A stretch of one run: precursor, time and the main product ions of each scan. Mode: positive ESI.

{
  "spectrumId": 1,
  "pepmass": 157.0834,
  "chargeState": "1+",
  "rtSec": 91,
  "mz": [97.0275, 99.0070, 111.0431, 113.0222, 115.9626, 126.9542, 129.0686, 130.0640, 133.9493, 133.9739, 139.0740, 142.0778, 144.9646, 151.9600, 157.0838],
  "height": [3, 2, 2, 2, 2, 3, 4, 3, 3, 1, 2, 5, 3, 2, 100]
}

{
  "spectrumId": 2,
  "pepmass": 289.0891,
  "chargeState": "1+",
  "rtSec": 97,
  "mz": [55.0394, 74.9418, 124.9694, 125.1397, 129.0510, 163.0888, 171.2218, 182.0293, 184.1867, 199.0571, 219.9687, 227.0494, 243.1353, 245.0602, 271.1076, 289.0869],
  "height": [1, 1, 2, 2, 4, 1, 2, 2, 2, 7, 1, 2, 1, 3, 2, 100]
}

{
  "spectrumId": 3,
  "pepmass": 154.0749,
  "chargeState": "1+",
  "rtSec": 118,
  "mz": [96.0327, 105.0380, 114.0433, 125.0537, 126.0912, 133.0169, 134.0592, 151.0275, 154.0750],
  "height": [7, 85, 100, 10, 5, 8, 14, 15, 26]
}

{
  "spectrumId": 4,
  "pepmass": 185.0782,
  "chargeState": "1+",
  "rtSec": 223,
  "mz": [53.9872, 54.0211, 125.0598, 129.0697, 142.0776, 149.1121, 157.0641, 157.1006, 167.0699, 185.0777],
  "height": [3, 3, 5, 3, 6, 3, 6, 9, 5, 100]
}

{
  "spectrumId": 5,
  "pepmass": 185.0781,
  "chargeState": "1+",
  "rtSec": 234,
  "mz": [50.9516, 62.8841, 66.0594, 93.8848, 97.0644, 129.0692, 139.0749, 157.0642, 157.1004, 170.1074, 170.9430, 178.8321, 185.0777],
  "height": [2, 2, 2, 2, 2, 3, 2, 5, 6, 2, 2, 2, 100]
}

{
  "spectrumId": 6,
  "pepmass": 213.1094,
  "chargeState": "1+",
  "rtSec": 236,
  "mz": [50.9679, 58.9155, 59.0443, 64.0912, 81.9478, 82.9694, 109.0644, 121.0644, 146.0976, 149.1362, 157.0638, 171.0796, 185.0954, 185.1310, 195.0790, 196.1686, 213.1093],
  "height": [1, 1, 1, 1, 1, 1, 1, 1, 1, 1, 1, 2, 3, 1, 1, 1, 100]
}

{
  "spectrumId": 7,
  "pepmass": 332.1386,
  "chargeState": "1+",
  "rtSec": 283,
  "mz": [97.0047, 177.0674, 287.0806],
  "height": [4, 100, 51]
}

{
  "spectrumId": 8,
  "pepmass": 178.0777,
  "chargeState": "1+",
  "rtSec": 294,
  "mz": [83.0198, 84.9963, 101.1184, 104.9302, 111.8934, 136.0762, 150.0544, 150.0909, 160.0748, 178.0770],
  "height": [1, 1, 1, 1, 2, 2, 1, 3, 1, 100]
}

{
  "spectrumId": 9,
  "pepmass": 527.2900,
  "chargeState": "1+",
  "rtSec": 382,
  "mz": [526.2901, 527.2924],
  "height": [16, 100]
}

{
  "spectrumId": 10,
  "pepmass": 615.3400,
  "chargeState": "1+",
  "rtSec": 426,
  "mz": [614.3423, 615.3448],
  "height": [17, 100]
}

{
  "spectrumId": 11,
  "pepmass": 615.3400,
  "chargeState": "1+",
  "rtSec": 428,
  "mz": [256.2101, 615.3453],
  "height": [1, 100]
}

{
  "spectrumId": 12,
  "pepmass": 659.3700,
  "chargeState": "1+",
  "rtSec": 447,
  "mz": [68.9322, 85.9916, 97.9337, 108.1202, 115.9469, 119.0212, 147.1375, 163.1071, 164.0809, 178.0417, 233.9098, 262.7104, 267.2820, 271.8350, 283.1330, 402.4901, 447.9164, 492.1543, 525.5300, 567.8129, 608.6082, 659.3713],
  "height": [1, 1, 1, 1, 1, 1, 1, 1, 1, 1, 1, 1, 1, 1, 1, 1, 1, 1, 1, 1, 1, 100]
}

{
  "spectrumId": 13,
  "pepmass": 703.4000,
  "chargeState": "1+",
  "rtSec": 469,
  "mz": [94.9199, 95.0811, 112.9763, 352.8925, 360.7691, 372.9033, 399.6654, 465.0642, 670.7068, 703.3967],
  "height": [2, 2, 2, 2, 1, 1, 2, 1, 1, 100]
}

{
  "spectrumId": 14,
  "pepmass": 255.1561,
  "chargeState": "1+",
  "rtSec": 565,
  "mz": [52.9517, 59.9579, 71.9885, 75.8760, 77.0822, 79.0632, 157.0636, 175.8281, 179.0583, 195.0783, 195.1149, 209.1308, 211.0848, 213.0633, 213.0880, 213.1077, 227.1051, 227.1403, 237.0874, 240.0876, 247.0099, 255.1560],
  "height": [1, 1, 1, 1, 1, 1, 1, 1, 2, 1, 1, 2, 1, 1, 1, 6, 3, 1, 1, 2, 1, 100]
}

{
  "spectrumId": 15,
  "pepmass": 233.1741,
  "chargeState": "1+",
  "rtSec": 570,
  "mz": [97.0280, 105.0684, 131.0840, 132.0621, 137.0483, 145.0628, 149.0584, 159.0787, 159.1152, 163.0742, 163.1097, 173.0589, 173.0946, 173.1308, 175.1111, 177.0898, 187.0741, 187.1103, 187.1456, 188.0780, 191.1044, 201.0518, 205.0989, 205.1209, 215.1056, 215.1417, 215.9778, 218.1069],
  "height": [29, 29, 49, 28, 30, 32, 35, 59, 71, 39, 30, 47, 69, 90, 47, 48, 45, 100, 68, 29, 48, 31, 43, 31, 50, 56, 30, 55]
}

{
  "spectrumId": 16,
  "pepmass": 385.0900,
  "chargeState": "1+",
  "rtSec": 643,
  "mz": [123.0440, 153.0003, 154.9960, 194.0722, 195.0805, 260.1196, 275.0367, 276.0405, 277.0327, 286.0992, 287.1065, 288.1090, 289.1131, 299.1060, 301.1213, 302.1297, 303.1285, 304.1357, 385.0938],
  "height": [13, 5, 11, 7, 10, 8, 11, 26, 100, 5, 43, 6, 22, 11, 21, 14, 11, 7, 37]
}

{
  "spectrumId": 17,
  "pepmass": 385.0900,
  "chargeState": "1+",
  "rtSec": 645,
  "mz": [123.0435, 152.9991, 154.9954, 194.0717, 195.0794, 196.0802, 211.0741, 260.1183, 275.0357, 276.0399, 277.0322, 286.0962, 287.1061, 288.1062, 289.1118, 299.1050, 301.1210, 302.1289, 303.1280, 304.1350, 385.0938],
  "height": [16, 5, 9, 9, 8, 4, 4, 7, 10, 28, 100, 5, 43, 5, 22, 8, 19, 12, 10, 9, 38]
}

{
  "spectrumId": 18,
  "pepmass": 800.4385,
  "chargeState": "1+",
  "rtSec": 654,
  "mz": [86.0961, 173.1272, 198.1120, 199.1812, 205.1167, 212.1389, 226.1070, 240.1344, 283.1283, 304.7552, 324.1561, 342.1653, 352.1496, 370.1607, 437.2352, 465.2329],
  "height": [24, 6, 67, 5, 7, 6, 69, 7, 46, 5, 6, 33, 100, 22, 5, 5]
}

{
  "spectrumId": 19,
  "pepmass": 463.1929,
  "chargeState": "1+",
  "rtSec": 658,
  "mz": [70.9084, 129.9375, 133.0368, 133.8502, 156.0296, 259.3177, 260.3245, 326.7336, 347.1066, 375.1382, 445.2762, 463.1924],
  "height": [2, 2, 2, 2, 2, 2, 2, 2, 4, 6, 16, 100]
}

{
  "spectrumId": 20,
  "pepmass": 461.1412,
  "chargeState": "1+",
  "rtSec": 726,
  "mz": [149.0221, 193.0487, 217.0843, 255.0842, 271.1496, 323.1484, 345.1310, 363.0691, 363.1405, 388.2362, 389.2500, 461.1364],
  "height": [6, 10, 6, 8, 5, 15, 10, 4, 100, 7, 66, 58]
}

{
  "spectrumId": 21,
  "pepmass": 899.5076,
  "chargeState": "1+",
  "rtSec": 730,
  "mz": [86.0960, 159.1112, 173.1281, 187.1057, 198.1122, 226.1070, 283.1290, 324.1546, 342.1651, 352.1495, 370.1595, 437.2384, 465.2291],
  "height": [14, 8, 5, 5, 41, 48, 39, 6, 28, 100, 26, 11, 7]
}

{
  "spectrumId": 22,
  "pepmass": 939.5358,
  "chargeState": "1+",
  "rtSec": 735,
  "mz": [340.1820, 368.1782, 407.2616, 453.2672, 454.2689, 463.2490, 481.2707, 540.2948, 566.3504, 567.3567, 594.3441, 597.3210, 639.3276, 653.3807, 681.3697, 710.3884, 727.3773, 728.3892, 738.3950, 780.4467, 781.4399, 808.4230, 809.4500, 826.4464, 827.4501, 851.4823, 921.4976, 939.5270],
  "height": [16, 19, 14, 65, 17, 13, 33, 11, 62, 18, 19, 11, 11, 14, 20, 13, 48, 25, 14, 24, 16, 14, 11, 100, 41, 14, 14, 85]
}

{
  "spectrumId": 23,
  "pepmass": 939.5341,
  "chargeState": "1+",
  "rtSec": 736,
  "mz": [340.1830, 354.2011, 368.1422, 396.1335, 453.2672, 454.2721, 463.2535, 481.2271, 481.2664, 540.2998, 566.3515, 567.3567, 594.3087, 597.3242, 681.3563, 709.3499, 727.3625, 728.3663, 738.3981, 780.4286, 781.4279, 808.4212, 809.4644, 826.4343, 827.4341, 851.4745, 921.5033, 939.5201],
  "height": [23, 24, 23, 22, 76, 29, 15, 21, 19, 16, 74, 32, 27, 16, 21, 15, 58, 34, 17, 21, 14, 15, 18, 100, 54, 17, 17, 75]
}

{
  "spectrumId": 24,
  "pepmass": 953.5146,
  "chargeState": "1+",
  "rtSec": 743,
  "mz": [340.1824, 382.1569, 407.2595, 410.1519, 453.2676, 463.2492, 495.2418, 496.2407, 540.2921, 566.3492, 567.3512, 608.3211, 609.3230, 636.3205, 639.3271, 695.3560, 723.3530, 738.3974, 741.3633, 742.3628, 794.4233, 795.4159, 822.4203, 840.4311, 841.4353, 851.4747, 935.5001, 953.5134],
  "height": [15, 26, 14, 29, 85, 15, 54, 16, 15, 64, 13, 21, 13, 12, 18, 28, 26, 18, 64, 26, 28, 13, 21, 100, 53, 15, 16, 94]
}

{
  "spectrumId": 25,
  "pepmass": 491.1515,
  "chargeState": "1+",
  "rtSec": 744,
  "mz": [59.9948, 108.1056, 172.2106, 195.9756, 198.1112, 213.1244, 243.8377, 263.2800, 266.8665, 274.8861, 277.0671, 375.1409, 376.1462, 393.1470, 491.1479],
  "height": [4, 5, 5, 4, 10, 5, 8, 5, 5, 6, 59, 100, 5, 9, 77]
}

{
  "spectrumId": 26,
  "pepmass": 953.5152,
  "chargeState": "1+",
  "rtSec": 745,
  "mz": [340.1821, 354.1980, 382.1584, 410.1530, 453.2677, 454.2708, 495.2405, 496.2400, 523.2360, 566.3503, 567.3568, 608.3257, 609.3232, 639.3312, 695.3579, 720.3865, 723.3519, 724.3518, 738.4016, 741.3625, 742.3613, 794.4265, 822.4244, 840.4296, 841.4344, 851.4773, 935.4974, 953.5132],
  "height": [22, 20, 41, 27, 76, 19, 51, 15, 14, 62, 23, 26, 16, 16, 29, 15, 25, 14, 20, 65, 23, 29, 19, 100, 55, 14, 21, 87]
}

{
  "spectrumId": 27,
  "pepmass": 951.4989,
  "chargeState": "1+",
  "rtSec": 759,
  "mz": [89.8617, 91.8703, 122.1143, 152.0239, 153.9793, 179.0036, 333.7132, 354.9781, 453.2649, 453.8260, 464.2817, 535.3159, 551.3093, 566.3471, 579.3069, 597.3194, 608.7711, 650.3776, 678.3762, 696.3886, 745.9310, 766.4399, 809.4717, 838.4060, 845.8481, 930.8702],
  "height": [6, 6, 7, 7, 6, 6, 7, 9, 18, 6, 6, 9, 12, 22, 7, 35, 6, 16, 9, 84, 7, 6, 100, 11, 6, 7]
}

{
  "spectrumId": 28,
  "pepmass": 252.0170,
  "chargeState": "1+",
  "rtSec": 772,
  "mz": [53.8963, 55.9794, 83.1141, 84.9282, 127.9662, 153.0410, 229.0009, 230.9968, 247.0096],
  "height": [10, 9, 9, 8, 9, 8, 100, 10, 38]
}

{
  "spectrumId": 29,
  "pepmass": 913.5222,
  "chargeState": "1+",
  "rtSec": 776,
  "mz": [86.0961, 117.0646, 159.1112, 173.1269, 198.1119, 201.1216, 226.1068, 283.1281, 342.1655, 352.1497, 370.1601, 437.2364, 465.2325],
  "height": [15, 5, 7, 4, 40, 5, 45, 42, 24, 100, 20, 6, 6]
}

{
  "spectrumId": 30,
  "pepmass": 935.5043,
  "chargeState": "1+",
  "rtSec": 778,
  "mz": [354.2009, 364.1472, 365.1536, 392.1410, 393.1461, 453.2679, 454.2698, 477.2317, 478.2349, 505.2284, 566.3518, 567.3543, 590.3136, 591.3190, 677.3469, 678.3486, 705.3442, 723.3528, 724.3548, 776.4127, 777.4130, 804.4033, 805.4165, 822.4208, 823.4237, 824.4193, 918.4964, 935.5045],
  "height": [18, 61, 17, 34, 16, 70, 30, 72, 34, 14, 54, 33, 41, 19, 22, 16, 19, 79, 54, 28, 28, 15, 18, 85, 100, 23, 15, 65]
}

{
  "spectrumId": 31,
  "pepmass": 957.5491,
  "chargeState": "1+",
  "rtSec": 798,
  "mz": [86.0961, 159.1128, 201.1228, 224.1273, 240.1339, 242.1383, 270.1332, 327.1543, 386.1920, 396.1754, 414.1838, 509.2565],
  "height": [12, 5, 6, 4, 11, 100, 93, 32, 11, 29, 12, 4]
}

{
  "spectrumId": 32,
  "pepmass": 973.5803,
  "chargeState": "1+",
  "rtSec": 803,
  "mz": [86.0961, 159.1105, 187.1062, 201.1221, 212.1373, 222.1488, 226.8621, 227.1728, 240.1329, 240.1573, 258.1441, 258.1689, 268.1536, 286.1642, 309.8839, 311.1207, 325.1719, 343.1871, 352.9766, 402.2195, 412.2046, 426.2237, 430.2138, 492.8561, 512.0375, 802.2413],
  "height": [19, 8, 5, 7, 8, 5, 4, 6, 10, 14, 7, 69, 25, 100, 5, 4, 6, 19, 4, 10, 23, 4, 11, 7, 4, 5]
}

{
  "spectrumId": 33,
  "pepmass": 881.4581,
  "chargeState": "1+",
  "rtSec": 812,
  "mz": [266.1113, 340.1837, 354.2000, 379.1945, 407.1873, 407.2624, 453.2675, 492.2794, 520.2694, 538.2850, 563.3152, 566.3528, 577.2945, 579.3138, 589.2908, 595.3035, 607.3056, 625.3149, 660.3697, 676.3573, 678.3805, 688.3526, 694.3779, 706.3713, 724.3838, 819.4594, 837.4624, 839.0814],
  "height": [9, 11, 13, 33, 8, 9, 50, 38, 11, 9, 8, 29, 6, 31, 11, 12, 50, 83, 13, 9, 29, 9, 11, 41, 100, 25, 34, 6]
}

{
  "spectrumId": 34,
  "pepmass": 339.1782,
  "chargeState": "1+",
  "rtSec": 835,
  "mz": [52.9879, 58.9811, 63.0629, 85.1223, 129.1405, 149.0231, 167.0333, 169.9037, 173.8576, 185.0434, 253.1066, 282.0742, 315.6768, 339.1770],
  "height": [1, 1, 1, 1, 1, 12, 15, 1, 1, 1, 15, 1, 1, 100]
}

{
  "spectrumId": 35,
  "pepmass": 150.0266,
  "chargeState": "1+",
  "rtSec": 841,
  "mz": [66.0412, 94.0359, 112.0462, 121.0283, 122.0315, 150.0265],
  "height": [1, 1, 1, 2, 12, 100]
}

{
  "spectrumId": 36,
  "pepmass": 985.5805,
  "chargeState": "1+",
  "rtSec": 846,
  "mz": [86.0960, 159.1115, 173.1272, 187.1062, 201.1213, 212.1375, 234.1484, 240.1336, 252.1591, 258.1427, 270.1697, 280.1536, 298.1645, 337.1735, 355.1862, 414.2225, 424.2070, 442.2174],
  "height": [22, 7, 6, 7, 9, 7, 17, 19, 32, 6, 82, 33, 100, 7, 13, 9, 16, 7]
}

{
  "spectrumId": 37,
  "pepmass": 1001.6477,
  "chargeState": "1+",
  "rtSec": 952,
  "mz": [86.0960, 121.9814, 132.1010, 145.0597, 159.1116, 170.0727, 201.1213, 212.1368, 214.1803, 220.1618, 238.8780, 240.1335, 247.9504, 250.2145, 258.1426, 268.2268, 278.2091, 286.2382, 296.2216, 314.2332, 353.2448, 422.2612, 440.2717, 479.7970, 674.8265, 689.7172, 802.8152, 926.9483],
  "height": [35, 5, 6, 8, 10, 6, 10, 12, 27, 6, 6, 26, 6, 16, 11, 95, 9, 25, 100, 47, 22, 13, 18, 5, 6, 6, 5, 5]
}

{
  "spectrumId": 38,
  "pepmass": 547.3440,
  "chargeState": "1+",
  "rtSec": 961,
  "mz": [59.9004, 69.9165, 72.0646, 79.8694, 89.0593, 94.9151, 103.0822, 107.0329, 108.8607, 112.8665, 112.9990, 149.0231, 176.9724, 183.1527, 189.0533, 207.0644, 215.2309, 226.1877, 244.0655, 255.9052, 256.9697, 323.1466, 351.1784, 355.0779, 389.6964, 476.5035, 547.3442],
  "height": [1, 1, 1, 1, 2, 2, 2, 1, 2, 1, 2, 24, 2, 2, 5, 10, 2, 2, 2, 1, 2, 3, 2, 4, 2, 2, 100]
}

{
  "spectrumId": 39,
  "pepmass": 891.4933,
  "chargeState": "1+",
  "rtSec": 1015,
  "mz": [253.1291, 264.1293, 352.1970, 354.2118, 375.1952, 380.1935, 398.2044, 402.2138, 403.1944, 420.2154, 429.2424, 474.2671, 491.2575, 502.2586, 509.2684, 511.2873, 621.3358, 622.3392, 667.3333, 734.4147, 760.3944, 778.4064],
  "height": [4, 8, 8, 7, 6, 24, 32, 13, 26, 5, 4, 100, 8, 8, 12, 29, 15, 6, 8, 5, 13, 17]
}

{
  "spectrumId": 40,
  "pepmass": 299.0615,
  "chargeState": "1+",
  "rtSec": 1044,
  "mz": [54.9868, 63.9817, 82.9417, 88.9475, 132.0425, 138.9291, 150.1165, 154.9681, 156.9445, 197.0954, 281.1527, 285.0280],
  "height": [25, 27, 22, 24, 26, 25, 27, 36, 26, 33, 29, 100]
}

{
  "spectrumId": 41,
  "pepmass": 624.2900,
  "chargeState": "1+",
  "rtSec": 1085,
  "mz": [156.1016, 434.2632, 452.2717, 490.2886, 508.3002, 526.3105, 624.2855],
  "height": [21, 10, 8, 8, 37, 100, 4]
}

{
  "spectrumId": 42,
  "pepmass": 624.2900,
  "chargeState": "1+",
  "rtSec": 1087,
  "mz": [156.1017, 416.2561, 434.2603, 452.2716, 490.2881, 508.3002, 526.3111],
  "height": [20, 4, 9, 7, 8, 38, 100]
}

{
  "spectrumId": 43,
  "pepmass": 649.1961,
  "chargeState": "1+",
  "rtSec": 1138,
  "mz": [57.0097, 77.9174, 139.0723, 155.0668, 164.8460, 197.1132, 213.1080, 230.7397, 255.1554, 271.1509, 329.1918, 371.2395, 387.2321, 429.2810, 445.2779, 485.3066, 487.3226, 501.4291, 649.1902],
  "height": [4, 4, 14, 10, 5, 8, 8, 4, 7, 11, 6, 8, 8, 19, 4, 11, 100, 5, 14]
}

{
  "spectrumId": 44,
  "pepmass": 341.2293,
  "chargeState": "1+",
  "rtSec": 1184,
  "mz": [57.9138, 141.1389, 234.9848, 263.8986, 280.0824, 311.6806, 333.9316, 341.2270],
  "height": [3, 3, 3, 3, 4, 3, 3, 100]
}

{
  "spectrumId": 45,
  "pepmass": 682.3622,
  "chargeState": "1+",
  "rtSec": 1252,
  "mz": [70.0646, 83.0485, 94.0951, 115.0854, 147.1158, 239.0452, 252.8876, 295.1079, 301.1473, 337.0235, 338.0243, 393.0855, 394.0900, 469.1172, 470.0108, 470.1183, 525.1788, 526.1832, 581.2420, 582.2451],
  "height": [4, 5, 4, 10, 14, 14, 4, 10, 4, 92, 13, 97, 18, 23, 4, 7, 100, 43, 95, 50]
}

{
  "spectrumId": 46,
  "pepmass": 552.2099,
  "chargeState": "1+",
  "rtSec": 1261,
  "mz": [64.0717, 68.9043, 89.9015, 111.0801, 149.0950, 155.8743, 196.9958, 201.1604, 203.1647, 210.9732, 218.9790, 220.1227, 236.8687, 236.9906, 237.1263, 265.1215, 267.9097, 273.0252, 283.1327, 297.0249, 297.1464, 299.0409, 314.2588, 388.4032, 401.0521, 447.1254, 471.4931, 475.1213],
  "height": [4, 4, 4, 7, 4, 4, 23, 4, 5, 5, 10, 20, 4, 100, 6, 50, 4, 11, 5, 5, 5, 10, 5, 4, 4, 5, 5, 5]
}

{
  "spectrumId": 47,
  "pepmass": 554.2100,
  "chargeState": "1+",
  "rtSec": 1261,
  "mz": [86.0593, 95.0651, 130.0776, 142.0034, 145.0310, 182.8326, 193.8524, 198.9941, 212.9725, 220.1240, 237.1275, 238.9883, 250.8933, 265.1220, 275.0239, 283.1332, 543.1320],
  "height": [7, 6, 7, 5, 5, 6, 5, 20, 10, 17, 9, 100, 6, 57, 17, 5, 5]
}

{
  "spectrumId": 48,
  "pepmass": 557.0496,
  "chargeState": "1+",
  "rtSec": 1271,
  "mz": [91.0530, 117.0687, 118.0765, 149.0948, 165.0695, 179.0847, 193.1004, 194.1085, 196.9955, 198.9935, 219.1160, 222.1035, 237.1251, 265.1202, 273.0264, 275.0248, 283.1317, 284.1182, 321.1606, 338.1286, 339.1378, 340.1426, 350.1975, 363.1711, 367.2007, 395.2004, 421.0557],
  "height": [10, 7, 7, 6, 18, 25, 28, 95, 100, 95, 12, 17, 7, 10, 42, 36, 34, 5, 4, 15, 28, 5, 5, 6, 5, 18, 9]
}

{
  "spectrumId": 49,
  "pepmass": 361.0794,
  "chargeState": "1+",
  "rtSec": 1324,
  "mz": [70.9743, 116.0522, 249.0670, 305.1295, 346.0553, 361.0788],
  "height": [2, 5, 38, 36, 4, 100]
}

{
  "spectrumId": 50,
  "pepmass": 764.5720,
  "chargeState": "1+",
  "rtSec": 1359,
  "mz": [71.0852, 85.1004, 251.0455, 327.0770, 453.2169, 467.2338, 579.3548, 593.3750, 719.5051],
  "height": [9, 11, 4, 100, 66, 29, 14, 24, 6]
}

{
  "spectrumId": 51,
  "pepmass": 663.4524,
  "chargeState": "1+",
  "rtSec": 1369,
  "mz": [383.1400, 439.2025, 495.2650, 551.3265],
  "height": [27, 80, 100, 6]
}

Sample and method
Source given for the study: environmental samples
Mass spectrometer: Q Exactive
Preparation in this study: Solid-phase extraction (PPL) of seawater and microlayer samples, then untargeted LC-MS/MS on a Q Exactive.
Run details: extract: solid-phase extraction (PPL); material: sea surface microlayer; setting: seaspray mesocosm
Study: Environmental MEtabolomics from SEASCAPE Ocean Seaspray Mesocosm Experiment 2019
